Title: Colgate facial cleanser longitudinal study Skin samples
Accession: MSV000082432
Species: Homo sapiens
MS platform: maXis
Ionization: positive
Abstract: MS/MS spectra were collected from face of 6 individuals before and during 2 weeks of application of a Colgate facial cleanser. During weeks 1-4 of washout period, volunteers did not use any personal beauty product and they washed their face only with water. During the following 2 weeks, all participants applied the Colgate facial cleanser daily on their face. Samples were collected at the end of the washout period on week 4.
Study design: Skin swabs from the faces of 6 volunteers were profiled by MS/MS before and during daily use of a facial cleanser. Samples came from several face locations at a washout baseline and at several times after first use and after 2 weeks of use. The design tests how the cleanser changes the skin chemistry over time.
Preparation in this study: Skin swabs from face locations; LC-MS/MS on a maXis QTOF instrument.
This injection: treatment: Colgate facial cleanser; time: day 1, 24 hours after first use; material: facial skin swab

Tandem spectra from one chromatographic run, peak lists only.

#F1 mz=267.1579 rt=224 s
strong (above 20% of base peak): 267.1552, 191.1093
medium (5-20%): 182.0954, 209.1234, 249.1488, 209.2267, 237.1511
weak (below 5%): 181.1867

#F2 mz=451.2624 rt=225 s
strong (above 20% of base peak): 449.2493, 215.1407, 448.2806, 175.1119, 295.1498, 117.0602, 261.1358, 449.1341, 290.1756, 407.2654, 299.2024
medium (5-20%): 127.0752, 270.1348, 311.2289

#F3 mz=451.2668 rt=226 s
strong (above 20% of base peak): 451.2669, 449.2451
medium (5-20%): 251.1224, 233.1142, 149.0562, 293.1756, 407.2770, 136.0784, 432.2659, 309.1287, 343.1918, 101.0616, 261.0868, 449.1103

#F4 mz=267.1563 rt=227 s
strong (above 20% of base peak): 249.1491, 177.1286, 164.0285, 116.0508, 233.2287, 203.0641, 251.1680, 211.0292, 205.1244, 251.2409, 179.1440, 207.1355, 210.1118, 233.1543

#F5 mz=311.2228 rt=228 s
strong (above 20% of base peak): 311.2255, 293.2079, 211.1668, 193.1598, 275.1989, 133.0964, 123.0785, 125.0949, 189.1284
medium (5-20%): 257.1935, 271.2619, 294.2189, 170.1200, 251.1550

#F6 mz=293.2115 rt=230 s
strong (above 20% of base peak): 293.2110, 209.1133, 145.0496, 275.1989, 133.1051, 85.0300, 163.0707, 183.1417, 176.1604, 86.0309
medium (5-20%): 139.0722, 151.1212, 97.0987, 155.1024

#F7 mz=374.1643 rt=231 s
strong (above 20% of base peak): 295.1929, 358.1409
medium (5-20%): 339.1246, 315.1713, 197.1156, 137.0361, 258.0687, 359.1471, 181.1266, 204.1487, 167.1019, 234.0918, 217.1547, 143.1059

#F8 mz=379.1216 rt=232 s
strong (above 20% of base peak): 379.1191
medium (5-20%): 361.2687, 209.1532, 179.1031, 361.2276, 299.1656, 267.1573, 165.1291, 221.1509, 359.1741, 159.1100, 193.1250, 165.0838, 158.0659

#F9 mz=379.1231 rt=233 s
strong (above 20% of base peak): 379.1260
medium (5-20%): 104.9633, 361.2643, 197.1331, 137.0625, 359.2556, 275.2142, 123.0940, 165.1234, 239.1778, 279.1927, 175.1546, 146.1044, 345.2508

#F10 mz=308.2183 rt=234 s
strong (above 20% of base peak): 291.1993, 173.1297, 233.1083, 127.1153, 205.1264, 121.1022, 179.1264, 259.1300, 277.2167, 187.1068, 207.0988, 163.1496, 268.2541, 162.0694

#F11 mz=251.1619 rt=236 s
strong (above 20% of base peak): 251.1603
medium (5-20%): 233.1508, 95.0846, 111.0710, 175.1119, 234.1563, 103.0370

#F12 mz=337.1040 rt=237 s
strong (above 20% of base peak): 337.1074, 95.0840, 335.1827, 85.0701, 133.0859, 327.2445, 323.1147, 225.0801
medium (5-20%): 189.1185, 228.1504, 181.1194, 302.1796, 222.1495, 245.1345

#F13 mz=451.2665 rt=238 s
strong (above 20% of base peak): 451.2664, 449.2590, 209.0814, 251.1751
medium (5-20%): 263.1601, 93.0709, 309.1407, 352.2230, 321.1812, 331.2151, 415.2665, 290.1223, 433.2861, 225.0803

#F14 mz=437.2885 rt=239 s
strong (above 20% of base peak): 437.2868, 435.2361
medium (5-20%): 435.2741, 419.2768, 168.1104, 309.1646, 343.0778
weak (below 5%): 159.1150, 241.0895, 237.0863, 212.0860, 401.1839, 417.2278, 315.2235

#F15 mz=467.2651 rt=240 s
strong (above 20% of base peak): 467.2642, 251.1242, 465.2390
medium (5-20%): 421.2756, 233.1205, 195.1403, 230.1506, 253.1486, 293.1329, 323.1313, 101.0595, 282.1672, 162.0639, 192.0809

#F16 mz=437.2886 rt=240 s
strong (above 20% of base peak): 435.2707, 191.0792
medium (5-20%): 209.0892, 373.2032, 307.1571, 151.1147, 378.2286, 419.2688, 199.1467, 383.2665, 420.3203, 421.3074, 359.2323, 287.1336

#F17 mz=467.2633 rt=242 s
strong (above 20% of base peak): 467.2670, 465.2704
medium (5-20%): 251.1181, 189.1259, 353.1834, 95.0850, 233.1136, 255.1648, 407.2055, 424.9722, 252.1360, 212.1983, 207.0994, 375.1663

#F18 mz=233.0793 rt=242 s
strong (above 20% of base peak): 233.0812
medium (5-20%): 233.1151

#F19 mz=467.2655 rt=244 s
strong (above 20% of base peak): 467.2693
medium (5-20%): 111.0554, 143.1052, 239.1640, 239.0931, 151.1074, 206.0880, 127.0812, 449.2701, 265.1471, 122.0487, 447.2485, 246.1403, 293.1151

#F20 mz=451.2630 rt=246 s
strong (above 20% of base peak): 451.2667, 449.2551
medium (5-20%): 251.1265, 309.1703, 310.1713, 133.1030, 139.0562, 291.1605, 165.1321, 449.3188, 179.1044, 294.2165, 211.8424, 432.2362

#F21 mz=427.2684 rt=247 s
strong (above 20% of base peak): 163.1073, 211.0994, 270.1995, 147.1225, 159.1035, 133.0999, 395.2972, 409.3098, 153.0866, 187.1523, 147.0413, 181.0460, 393.2273, 410.2494

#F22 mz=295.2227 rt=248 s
strong (above 20% of base peak): 295.2237, 277.2206, 127.0772, 278.2161, 241.1851, 163.1122, 99.0793
medium (5-20%): 179.1449, 201.1762, 159.0729, 109.1002, 193.1248, 248.1275, 209.1590

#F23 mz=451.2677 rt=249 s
strong (above 20% of base peak): 451.2675, 449.2610
medium (5-20%): 434.2598, 233.1090, 199.1327, 135.0736, 252.1506, 415.3161, 260.2146, 335.2153, 113.0623, 311.2099, 335.1992, 297.1811

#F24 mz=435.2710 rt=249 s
strong (above 20% of base peak): 435.2683, 433.2604
medium (5-20%): 433.2244, 99.0446, 245.1462, 176.0794, 417.2648, 415.2906, 234.0766, 291.1961, 381.1950, 191.1405, 209.0807, 175.0745

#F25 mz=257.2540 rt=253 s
strong (above 20% of base peak): 212.2010, 239.1632, 109.0991, 238.1926, 213.1933, 163.0745, 107.0841, 216.0669
medium (5-20%): 127.0289, 89.0793

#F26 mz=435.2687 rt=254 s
strong (above 20% of base peak): 435.2686, 433.2166
medium (5-20%): 433.2565, 177.0523, 277.1024, 188.0775, 109.0641, 188.1285, 170.0940, 181.0518, 375.2223, 149.0977, 377.2258, 101.0560

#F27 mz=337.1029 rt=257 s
strong (above 20% of base peak): 255.2417, 311.1170, 317.2182, 169.0860, 335.1842, 307.1021, 299.1506, 335.2305, 192.0461, 335.2056, 233.1331, 273.0971, 226.1460, 303.1931

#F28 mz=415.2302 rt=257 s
strong (above 20% of base peak): 415.2253, 227.1294, 189.1134, 167.0735, 207.1429, 295.1651, 335.2201, 400.2024
medium (5-20%): 213.1102, 351.1572, 392.1901, 399.2365, 369.1596, 247.1625

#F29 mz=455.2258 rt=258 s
strong (above 20% of base peak): 267.1202, 238.0971, 229.0925, 375.2625, 135.1178, 256.1992, 213.1317, 303.0817, 239.1203, 165.0891, 141.0945, 338.2023, 303.1902, 452.2840

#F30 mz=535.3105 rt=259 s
strong (above 20% of base peak): 535.3157
medium (5-20%): 533.3146, 177.1134, 239.1234, 89.0582, 188.0995, 503.3163, 123.0822, 175.0778, 178.1218, 123.0473
weak (below 5%): 448.2959, 283.2095, 252.0973

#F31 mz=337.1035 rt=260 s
strong (above 20% of base peak): 337.1004, 335.1794, 335.2135
medium (5-20%): 234.9970, 179.1412, 233.0804, 245.1583, 317.2178, 319.2239, 321.2192, 321.1637, 290.1417, 334.6900, 189.1306

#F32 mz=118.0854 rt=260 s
strong (above 20% of base peak): 118.0867
medium (5-20%): 118.0329, 117.0766
weak (below 5%): 118.1598

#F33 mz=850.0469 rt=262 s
strong (above 20% of base peak): 808.0010, 850.0471, 809.0059
medium (5-20%): 675.9792, 377.1933, 251.0966, 847.4539, 175.1005, 298.2160, 131.0703, 522.3252, 265.0895
weak (below 5%): 527.3114, 235.0074

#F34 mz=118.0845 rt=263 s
strong (above 20% of base peak): 118.0861
medium (5-20%): 118.1215

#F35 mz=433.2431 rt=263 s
strong (above 20% of base peak): 349.1048, 373.2346, 101.0617, 217.1273, 234.0720, 143.0715, 159.1175, 240.1210, 414.2621, 224.9694, 319.1525, 153.0874, 312.1231, 415.2016

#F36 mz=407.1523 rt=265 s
strong (above 20% of base peak): 407.1550
medium (5-20%): 391.2479, 85.0651, 371.2381, 181.1263, 391.2191, 212.0333, 233.1512, 211.1370, 317.1955, 373.2397, 389.2323, 127.0691, 326.2370

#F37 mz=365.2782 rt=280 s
strong (above 20% of base peak): 365.2809
medium (5-20%): 262.2130, 240.2326, 126.0531, 307.2751
weak (below 5%): 309.2742, 241.2334, 349.2301, 263.2167, 231.1126, 358.9514, 308.2818, 265.2076

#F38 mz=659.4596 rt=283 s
strong (above 20% of base peak): 365.2766, 366.2793
medium (5-20%): 307.2700, 262.2170, 240.2289
weak (below 5%): 343.2948, 175.0946, 263.2162, 93.0482, 225.1855

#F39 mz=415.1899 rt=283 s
strong (above 20% of base peak): 351.1515, 369.1599, 315.1335, 333.1355, 352.1533
medium (5-20%): 370.1782, 159.0633, 387.1857, 378.2786, 95.0875, 316.1292, 267.1522, 181.0464, 367.1097

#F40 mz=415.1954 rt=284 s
strong (above 20% of base peak): 351.1488, 369.1610, 353.1501, 240.2276
medium (5-20%): 333.1464, 392.1732, 371.1719, 315.1290, 191.0721, 352.1469, 287.1858, 229.1494, 368.1431, 165.0855

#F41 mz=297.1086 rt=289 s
strong (above 20% of base peak): 297.1099, 257.2457
medium (5-20%): 142.9388, 295.1858, 258.2483, 183.1372, 261.1930, 275.2515, 183.0981, 179.1768, 179.1390, 199.0807, 191.1419, 239.2485

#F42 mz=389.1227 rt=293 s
strong (above 20% of base peak): 387.2384
medium (5-20%): 148.1279, 176.0991, 209.1284, 247.1362, 364.1452, 214.1246, 113.0690, 322.2402, 297.0738, 199.1477, 205.1242, 243.1720, 330.1458

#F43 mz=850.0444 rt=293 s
strong (above 20% of base peak): 808.0005, 850.0463, 809.0176
medium (5-20%): 675.9869, 321.1433, 451.9536, 227.9223, 228.9122, 563.9625, 655.9750
weak (below 5%): 696.0095, 523.9605, 810.0243, 248.9209

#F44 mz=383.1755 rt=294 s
strong (above 20% of base peak): 225.0060, 243.0179, 143.0349
medium (5-20%): 365.2478, 145.0495, 265.1491, 198.9978, 140.0785, 180.9746, 376.2025, 146.0529, 340.0986, 337.1345, 212.1499

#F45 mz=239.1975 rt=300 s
strong (above 20% of base peak): 239.1989
medium (5-20%): 153.0936, 97.1012, 133.0846, 183.1709
weak (below 5%): 141.1215

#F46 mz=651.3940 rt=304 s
strong (above 20% of base peak): 651.4000, 227.1259, 401.2209, 572.3122, 350.1233, 589.3398, 402.2216, 178.1265, 633.3412, 157.0892, 280.2657, 571.3036, 119.0872, 91.0578

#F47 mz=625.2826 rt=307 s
strong (above 20% of base peak): 625.2813, 527.3158, 445.3120, 623.3016, 528.3221, 622.0334, 545.3324
medium (5-20%): 546.3477, 446.3093, 435.2106, 305.1595, 623.0107, 219.1349, 109.0659

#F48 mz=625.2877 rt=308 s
strong (above 20% of base peak): 622.0283, 625.2834, 527.3174, 445.3125, 623.2902, 446.3179, 623.0278, 173.1332, 267.9387
medium (5-20%): 477.9881, 528.3183, 219.1452, 254.9276, 265.1553

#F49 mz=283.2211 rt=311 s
strong (above 20% of base peak): 283.2229
medium (5-20%): 109.1030, 157.1266, 243.2285, 107.0868, 224.1659, 255.2324, 129.0895, 199.1774, 265.2034
weak (below 5%): 240.2359, 229.1231, 169.8006

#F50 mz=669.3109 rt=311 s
strong (above 20% of base peak): 669.3102, 571.3459, 489.3375, 490.3385
medium (5-20%): 589.3516, 327.2516, 572.3463, 573.3416, 591.2901, 591.3605, 261.1204, 667.3528, 254.2502, 135.0749

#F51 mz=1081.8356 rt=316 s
strong (above 20% of base peak): 268.2627, 371.3261, 741.6447, 269.2653
medium (5-20%): 742.6458, 372.3259
weak (below 5%): 743.6512

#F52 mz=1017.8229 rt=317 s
strong (above 20% of base peak): 268.2633, 371.3260, 741.6502
medium (5-20%): 269.2657, 742.6479, 372.3285
weak (below 5%): 743.6573

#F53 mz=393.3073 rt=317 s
strong (above 20% of base peak): 393.3042, 335.3033
medium (5-20%): 149.0278, 336.3132, 227.1592, 351.1660, 351.9066, 128.0696, 290.2409, 225.1237, 268.2621, 291.2509, 377.2286

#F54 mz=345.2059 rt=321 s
strong (above 20% of base peak): 327.1958, 240.2309, 345.2012, 241.2323, 193.0840
medium (5-20%): 328.1957, 163.0757, 304.2941, 167.1433, 99.1136, 228.1343, 189.1217, 308.2174, 219.2014

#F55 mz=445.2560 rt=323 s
strong (above 20% of base peak): 305.2664
medium (5-20%): 151.0943, 306.2696, 379.1792, 366.3233, 231.0524, 374.1691
weak (below 5%): 195.1224, 89.0617, 349.2978, 443.3435, 152.1052, 365.3030, 334.1489

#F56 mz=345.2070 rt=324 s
strong (above 20% of base peak): 240.2334, 345.2108, 327.1950, 163.0751, 343.2924
medium (5-20%): 241.2344, 180.0790, 229.0990, 177.1325, 161.0947, 240.2797, 91.0506, 164.0822, 108.0916

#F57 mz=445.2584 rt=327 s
strong (above 20% of base peak): 305.2686, 306.2709
medium (5-20%): 195.1256, 151.0979, 307.2725, 349.2978, 366.3201
weak (below 5%): 243.2250, 133.0862, 108.9903, 305.2278, 323.2324, 428.2958, 143.0376

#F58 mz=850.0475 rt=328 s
strong (above 20% of base peak): 807.9985, 327.2487, 850.0469, 371.2747, 407.2099, 808.9984
medium (5-20%): 451.2287, 675.9749, 328.2564, 563.9587, 408.2122, 299.9280, 543.9586
weak (below 5%): 227.9264

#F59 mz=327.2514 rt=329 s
strong (above 20% of base peak): 327.2492
medium (5-20%): 163.0782
weak (below 5%): 235.2072, 179.1052, 209.1556, 217.1942, 238.1961, 185.0290, 191.1481, 125.1008, 135.1161, 203.1101, 178.0753, 268.2496

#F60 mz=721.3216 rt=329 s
strong (above 20% of base peak): 327.2476, 407.2055, 328.2541, 408.2066
medium (5-20%): 337.1008, 409.2163, 173.1255
weak (below 5%): 131.0531, 143.1040, 345.2442, 407.2637, 643.4456, 277.2155, 291.1855
